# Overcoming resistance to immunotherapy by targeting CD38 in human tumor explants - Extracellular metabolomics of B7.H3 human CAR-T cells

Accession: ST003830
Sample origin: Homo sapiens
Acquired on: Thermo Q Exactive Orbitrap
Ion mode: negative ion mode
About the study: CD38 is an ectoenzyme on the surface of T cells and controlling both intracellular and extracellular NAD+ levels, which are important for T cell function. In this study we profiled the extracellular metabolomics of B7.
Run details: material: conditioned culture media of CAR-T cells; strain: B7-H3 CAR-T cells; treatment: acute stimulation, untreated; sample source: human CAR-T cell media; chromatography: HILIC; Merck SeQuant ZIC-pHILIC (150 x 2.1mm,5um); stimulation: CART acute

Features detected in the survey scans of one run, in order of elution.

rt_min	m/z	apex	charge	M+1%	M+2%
8.30	334.058	9.5e5	-	-	-
8.30	380.100	9.5e5	-	-	-
8.30	320.061	5.5e5	-	-	-
8.30	363.073	5.2e5	-	-	-
8.30	389.072	4.1e5	-	-	-
8.30	377.062	3.2e5	-	-	-
8.30	230.066	3.0e5	-	-	-
8.30	362.077	2.7e5	-	-	-
8.30	333.062	2.5e5	-	-	-
8.32	363.022	9.2e5	-	-	-
8.32	480.152	8.2e5	-	-	-
8.32	372.114	7.1e5	-	-	-
8.32	454.119	6.3e5	1	25	-
8.32	181.062	3.9e5	-	-	-
8.32	179.018	3.7e5	-	-	-
8.32	369.084	3.2e5	-	-	-
8.32	399.095	2.7e5	-	-	-
8.32	457.063	2.5e5	-	-	-
8.34	451.125	4.3e5	-	-	-
8.34	346.117	4.3e5	-	-	-
8.34	376.049	3.9e5	-	-	-
8.34	124.040	3.9e5	-	-	-
8.34	494.119	3.6e5	-	-	-
8.34	166.034	3.6e5	-	-	-
8.34	272.077	3.2e5	-	-	-
8.34	334.074	3.0e5	-	-	-
8.34	362.026	2.5e5	-	-	-
8.36	203.053	2.0e6	-	-	-
8.36	370.140	1.7e6	-	-	-
8.36	245.114	1.4e6	1	16	-
8.36	495.115	1.3e6	1	26	-
8.36	114.031	7.1e5	-	-	-
8.36	117.036	6.5e5	-	-	-
8.36	309.099	2.8e5	-	-	-
8.38	381.084	1.4e6	1	14	-
8.38	207.068	1.1e6	-	-	-
8.38	96.977	8.0e5	-	-	-
8.38	271.959	7.4e5	-	-	-
8.38	269.961	6.7e5	-	-	-
8.38	370.014	5.8e5	-	-	-
8.38	372.012	5.7e5	-	-	-
8.38	391.116	5.1e5	-	-	-
8.38	429.068	3.4e5	-	-	-
8.38	180.842	2.8e5	-	-	-
8.38	475.109	2.6e5	-	-	-
8.38	178.844	2.6e5	-	-	-
8.38	167.082	2.5e5	-	-	-
8.40	272.943	2.6e6	1	7	-
8.40	270.945	2.4e6	-	-	-
8.40	133.014	2.2e6	-	-	-
8.40	201.040	1.7e6	-	-	-
8.40	294.082	9.4e5	-	-	-
8.40	163.061	8.6e5	-	-	-
8.40	366.969	4.7e5	-	-	-
8.40	224.940	4.1e5	-	-	-
8.40	288.992	3.8e5	-	-	-
8.40	245.077	3.7e5	-	-	-
8.40	345.074	3.6e5	-	-	-
8.40	249.024	3.6e5	-	-	-
8.40	109.040	3.4e5	-	-	-
8.40	236.962	3.0e5	-	-	-
8.40	275.088	2.8e5	-	-	-
8.40	158.040	2.7e5	-	-	-
8.42	284.048	1.2e6	-	-	-
8.42	282.975	7.4e5	-	-	-
8.42	142.917	7.1e5	-	-	-
8.42	280.977	6.5e5	-	-	-
8.42	247.994	4.9e5	-	-	-
8.42	128.983	4.7e5	-	-	-
8.42	373.069	4.6e5	-	-	-
8.42	224.762	4.2e5	-	-	-
8.42	239.030	4.0e5	-	-	-
8.42	290.990	3.6e5	-	-	-
8.42	364.971	3.2e5	-	-	-
8.42	270.927	3.2e5	-	-	-
8.42	268.929	3.0e5	-	-	-
8.42	157.061	2.7e5	-	-	-
8.42	206.071	2.7e5	-	-	-
8.44	212.056	2.3e6	1	13	-
8.44	222.764	6.0e5	-	-	-
8.44	258.945	5.6e5	-	-	-
8.44	365.083	4.9e5	-	-	-
8.44	226.938	4.5e5	-	-	-
8.44	185.056	4.4e5	-	-	-
8.44	180.812	3.6e5	-	-	-
8.44	220.048	2.9e5	-	-	-
8.46	354.108	1.9e6	-	-	-
8.46	245.042	1.2e6	-	-	-
8.46	309.051	1.2e6	-	-	-
8.46	95.980	1.0e6	-	-	-
8.46	178.815	6.9e5	-	-	-
8.46	140.919	6.0e5	-	-	-
8.46	144.030	5.4e5	-	-	-
8.46	176.817	5.3e5	-	-	-
8.46	117.036	5.3e5	-	-	-
8.46	242.950	5.3e5	-	-	-
8.46	122.072	3.6e5	-	-	-
8.46	304.679	2.9e5	-	-	-
8.46	224.980	2.6e5	-	-	-
8.48	195.810	2.4e6	-	-	-
8.48	134.894	2.0e6	-	-	-
8.48	331.053	8.5e5	-	-	-
8.48	244.948	8.1e5	-	-	-
8.48	132.868	7.9e5	-	-	-
8.48	172.072	5.8e5	-	-	-
8.48	449.074	5.8e5	-	-	-
8.48	246.964	4.8e5	-	-	-
8.48	184.985	3.5e5	-	-	-
8.48	227.103	3.2e5	-	-	-
8.48	130.051	3.0e5	-	-	-
8.48	142.051	2.9e5	-	-	-
8.50	75.008	2.6e6	-	-	-
8.50	216.953	1.5e6	-	-	-
8.50	199.804	1.4e6	-	-	-
8.50	160.842	1.4e6	-	-	-
8.50	268.017	6.8e5	-	-	-
8.50	305.031	5.1e5	-	-	-
8.50	201.802	4.8e5	-	-	-
8.50	244.966	3.7e5	-	-	-
8.51	269.013	2.1e6	-	-	-
8.51	214.955	1.7e6	-	-	-
8.51	349.038	1.6e6	-	-	-
8.51	321.044	9.6e5	-	-	-
8.51	343.033	6.9e5	-	-	-
8.51	245.125	6.1e5	-	-	-
8.51	331.088	5.1e5	-	-	-
8.51	334.991	5.0e5	-	-	-
8.51	317.108	4.4e5	-	-	-
8.51	343.051	4.0e5	-	-	-
8.53	192.988	1.2e6	-	-	-
8.53	313.022	1.1e6	-	-	-
8.53	238.006	1.1e6	-	-	-
8.53	351.054	1.0e6	-	-	-
8.53	277.037	9.0e5	-	-	-
8.53	222.998	5.6e5	-	-	-
8.53	383.026	5.3e5	-	-	-
8.53	371.028	4.3e5	-	-	-
8.53	304.048	3.9e5	-	-	-
8.53	331.077	3.0e5	-	-	-
8.55	299.061	2.8e6	1	19	-
8.55	271.066	2.1e6	-	-	-
8.55	233.047	9.6e5	-	-	-
8.55	164.836	4.4e5	-	-	-
8.55	101.004	3.7e5	-	-	-
8.55	362.041	3.6e5	-	-	-
8.57	262.061	2.8e6	-	-	-
8.57	135.025	1.8e6	-	-	-
8.57	341.018	1.7e6	-	-	-
8.57	293.068	1.7e6	-	-	-
8.57	266.998	1.4e6	-	-	-
8.57	135.037	1.3e6	-	-	-
8.57	220.983	1.3e6	-	-	-
8.57	161.026	9.4e5	-	-	-
8.57	355.051	8.9e5	-	-	-
8.57	136.891	7.7e5	-	-	-
8.57	222.980	6.1e5	-	-	-
8.57	261.042	5.2e5	-	-	-
8.57	266.930	4.7e5	-	-	-
8.57	76.763	4.6e5	-	-	-
8.57	164.983	3.9e5	-	-	-
8.57	350.041	3.9e5	-	-	-
8.57	198.040	3.5e5	-	-	-
8.57	249.042	3.3e5	-	-	-
8.59	315.092	2.3e6	-	-	-
8.59	247.026	1.0e6	-	-	-
8.59	386.089	9.7e5	-	-	-
8.59	203.036	9.1e5	-	-	-
8.59	317.031	8.3e5	-	-	-
8.59	419.065	8.3e5	-	-	-
8.59	290.056	7.8e5	-	-	-
8.59	247.062	7.3e5	-	-	-
8.59	325.058	6.4e5	-	-	-
8.59	345.027	6.3e5	-	-	-
8.59	369.012	6.3e5	-	-	-
8.59	199.024	4.4e5	-	-	-
8.59	292.072	4.3e5	-	-	-
8.61	363.037	1.4e6	-	-	-
8.61	531.136	1.1e6	-	-	-
8.61	495.096	8.5e5	-	-	-
8.61	414.084	8.5e5	-	-	-
8.61	467.101	7.9e5	-	-	-
8.61	345.103	7.7e5	-	-	-
8.61	477.068	7.4e5	-	-	-
8.61	189.021	7.0e5	-	-	-
8.61	138.875	4.4e5	-	-	-
8.63	189.040	2.1e6	-	-	-
8.63	447.061	1.1e6	-	-	-
8.63	369.120	1.1e6	-	-	-
8.63	447.030	7.7e5	-	-	-
8.63	233.077	6.9e5	-	-	-
8.63	245.030	6.7e5	-	-	-
8.63	112.040	5.5e5	-	-	-
8.63	538.126	5.0e5	-	-	-
8.63	494.100	5.0e5	-	-	-
8.63	136.877	4.9e5	-	-	-
8.63	307.083	4.8e5	-	-	-
8.63	331.066	4.6e5	-	-	-
8.63	274.056	3.8e5	-	-	-
8.65	280.103	2.4e6	-	-	-
8.65	262.056	2.0e6	-	-	-
8.65	279.072	1.4e6	-	-	-
8.65	539.121	1.2e6	-	-	-
8.65	185.009	7.9e5	-	-	-
8.65	449.028	6.4e5	-	-	-
8.65	202.035	4.3e5	-	-	-
8.65	213.051	4.2e5	-	-	-
8.65	206.030	3.7e5	-	-	-
8.67	245.077	1.8e6	-	-	-
8.67	318.010	1.5e6	-	-	-
8.67	507.055	7.7e5	-	-	-
8.69	309.045	1.2e6	-	-	-
8.69	282.033	9.9e5	-	-	-
8.69	156.030	8.7e5	-	-	-
8.69	246.056	6.7e5	-	-	-
8.69	471.078	6.5e5	-	-	-
8.69	402.085	5.2e5	-	-	-
8.69	96.922	5.1e5	-	-	-
8.69	244.045	5.0e5	-	-	-
8.69	470.081	4.6e5	-	-	-
8.69	405.079	4.4e5	-	-	-
8.71	125.024	1.5e6	-	-	-
8.71	275.053	1.3e6	-	-	-
8.71	217.082	9.9e5	-	-	-
8.71	200.019	9.7e5	-	-	-
8.71	292.103	7.6e5	-	-	-
8.71	317.062	7.2e5	-	-	-
8.71	128.892	7.1e5	-	-	-
8.71	162.048	6.3e5	-	-	-
8.71	203.103	6.0e5	-	-	-
8.71	114.027	5.2e5	-	-	-
8.71	227.067	4.9e5	-	-	-
8.71	108.902	4.6e5	-	-	-
8.71	284.124	4.2e5	-	-	-
8.71	230.066	3.8e5	-	-	-
8.71	378.084	3.3e5	-	-	-
8.72	261.071	1.9e6	-	-	-
8.72	320.061	1.2e6	-	-	-
8.72	189.051	1.1e6	-	-	-
8.72	128.029	1.1e6	-	-	-
8.72	130.889	6.3e5	-	-	-
8.72	395.096	4.1e5	-	-	-
8.74	326.064	2.0e6	-	-	-
8.74	228.064	1.2e6	-	-	-
8.74	199.048	5.6e5	-	-	-
8.74	138.019	5.2e5	-	-	-
8.74	95.014	2.9e5	-	-	-
8.76	361.007	1.0e6	-	-	-
8.76	164.839	7.1e5	-	-	-
8.76	210.931	5.0e5	-	-	-
8.78	112.999	2.0e6	-	-	-
8.78	208.934	1.8e6	-	-	-
8.78	285.024	1.8e6	-	-	-
8.78	332.066	1.5e6	-	-	-
8.78	198.982	9.6e5	-	-	-
8.78	134.865	6.7e5	-	-	-
8.80	222.991	1.9e6	-	-	-
8.80	214.012	8.5e5	-	-	-
8.80	144.066	8.2e5	-	-	-
8.80	178.975	6.1e5	-	-	-
8.80	112.988	5.5e5	-	-	-
8.80	127.997	5.2e5	-	-	-
8.80	124.040	4.0e5	-	-	-
8.82	174.045	2.2e6	-	-	-
8.82	116.035	1.7e6	-	-	-
8.82	151.026	1.6e6	-	-	-
8.82	160.025	1.2e6	-	-	-
8.82	233.043	8.6e5	-	-	-
8.82	116.007	7.6e5	-	-	-
8.82	857.351	7.6e5	-	-	-
8.82	122.024	5.1e5	-	-	-
8.82	134.045	4.6e5	-	-	-
8.84	309.101	2.7e6	-	-	-
8.84	215.015	2.4e6	-	-	-
8.84	192.066	2.3e6	-	-	-
8.84	215.119	1.8e6	-	-	-
8.84	187.024	1.7e6	-	-	-
8.84	214.049	1.6e6	-	-	-
8.84	212.020	1.4e6	-	-	-
8.84	142.051	1.3e6	-	-	-
8.84	363.037	1.3e6	-	-	-
8.84	280.049	8.7e5	-	-	-
8.84	153.030	7.0e5	-	-	-
8.84	218.103	6.6e5	-	-	-
8.84	144.030	6.5e5	-	-	-
8.84	217.117	6.3e5	-	-	-
8.84	220.037	5.4e5	-	-	-
8.84	163.021	5.0e5	-	-	-
8.84	152.035	4.5e5	-	-	-
8.84	157.008	3.7e5	-	-	-
8.86	380.072	2.6e6	-	-	-
8.86	176.042	2.1e6	-	-	-
8.86	801.834	2.0e6	-	-	-
8.86	275.040	1.7e6	-	-	-
8.86	214.946	1.6e6	-	-	-
8.86	178.051	1.6e6	-	-	-
8.86	74.025	1.2e6	-	-	-
8.86	237.061	1.1e6	-	-	-
8.86	391.032	1.0e6	-	-	-
8.86	170.045	6.7e5	-	-	-
8.86	489.549	6.2e5	-	-	-
8.86	755.976	6.0e5	-	-	-
8.86	245.029	4.7e5	-	-	-
8.88	215.049	2.7e6	-	-	-
8.88	128.040	2.1e6	-	-	-
8.88	231.050	1.3e6	-	-	-
8.88	155.059	1.3e6	-	-	-
8.88	291.071	1.2e6	-	-	-
8.88	237.124	1.2e6	-	-	-
8.88	154.998	1.1e6	-	-	-
8.88	154.014	7.8e5	-	-	-
8.88	534.552	5.3e5	-	-	-
8.88	291.083	4.7e5	-	-	-
8.90	158.082	2.2e6	-	-	-
8.90	72.943	2.0e6	-	-	-
8.90	123.061	1.7e6	-	-	-
8.90	166.009	1.7e6	-	-	-
8.90	70.946	1.5e6	-	-	-
8.90	168.024	1.2e6	-	-	-
8.90	159.029	1.2e6	-	-	-
8.90	166.038	1.2e6	-	-	-
8.90	110.072	1.1e6	-	-	-
8.90	137.035	1.0e6	-	-	-
8.90	158.045	8.9e5	-	-	-
8.90	217.114	6.7e5	-	-	-
8.90	185.003	6.3e5	-	-	-
8.90	140.035	5.4e5	-	-	-
8.90	74.940	5.4e5	-	-	-
8.90	132.030	4.3e5	-	-	-
8.92	217.020	2.9e6	-	-	-
8.92	242.051	2.6e6	-	-	-
8.92	802.335	2.5e6	-	-	-
8.92	305.051	2.1e6	-	-	-
8.92	439.148	1.9e6	-	-	-
8.92	294.069	1.7e6	-	-	-
8.92	217.015	1.6e6	-	-	-
8.92	857.852	1.5e6	-	-	-
8.92	263.096	1.2e6	-	-	-
8.92	534.217	1.1e6	-	-	-
8.92	125.001	1.0e6	-	-	-
8.92	155.035	9.8e5	-	-	-
8.92	440.151	9.1e5	-	-	-
8.92	234.061	8.9e5	-	-	-
8.92	241.029	8.8e5	-	-	-
8.92	559.132	8.7e5	-	-	-
8.92	190.039	7.2e5	-	-	-
8.92	371.083	6.5e5	-	-	-
8.92	216.944	6.4e5	-	-	-
8.92	858.354	5.5e5	-	-	-
8.92	91.740	4.0e5	-	-	-
8.93	94.925	2.0e6	-	-	-
8.93	391.087	1.7e6	-	-	-
8.93	194.049	1.6e6	-	-	-
8.93	403.081	1.6e6	-	-	-
8.93	176.056	1.4e6	-	-	-
8.93	112.015	1.1e6	-	-	-
8.93	201.051	1.0e6	-	-	-
8.93	102.019	9.5e5	-	-	-
8.93	334.125	8.6e5	-	-	-
8.93	213.016	7.1e5	-	-	-
8.93	248.068	6.2e5	-	-	-
8.93	306.099	6.2e5	-	-	-
8.93	108.902	5.0e5	-	-	-
8.95	165.031	2.8e6	-	-	-
8.95	228.993	2.2e6	-	-	-
8.95	82.954	2.1e6	-	-	-
8.95	165.029	1.7e6	-	-	-
8.95	129.055	1.4e6	-	-	-
8.95	316.026	1.3e6	-	-	-
8.95	183.006	1.3e6	-	-	-
8.95	162.839	1.3e6	-	-	-
8.95	162.077	1.0e6	-	-	-
8.95	179.019	9.6e5	-	-	-
8.95	84.951	9.5e5	-	-	-
8.95	139.051	8.8e5	-	-	-
8.95	146.045	8.3e5	-	-	-
8.95	366.056	8.1e5	-	-	-
8.97	199.019	2.3e6	-	-	-
8.97	215.055	1.4e6	-	-	-
8.97	276.072	6.9e5	-	-	-
8.97	271.069	6.4e5	-	-	-
8.99	356.097	1.1e6	-	-	-
8.99	155.011	9.1e5	-	-	-
8.99	165.096	8.7e5	-	-	-
8.99	282.033	7.8e5	-	-	-
8.99	218.039	6.0e5	-	-	-
8.99	96.922	4.0e5	-	-	-
9.01	269.013	2.8e6	-	-	-
9.01	75.008	2.5e6	-	-	-
9.01	364.056	1.7e6	-	-	-
9.01	309.062	1.4e6	-	-	-
9.01	293.051	1.3e6	-	-	-
9.01	343.041	1.2e6	-	-	-
9.01	336.062	1.1e6	-	-	-
9.01	335.042	9.7e5	-	-	-
9.01	387.059	9.5e5	-	-	-
9.01	324.065	4.9e5	-	-	-
9.03	345.103	2.3e6	-	-	-
9.03	383.099	2.2e6	-	-	-
9.03	112.051	1.8e6	-	-	-
9.03	84.009	1.6e6	-	-	-
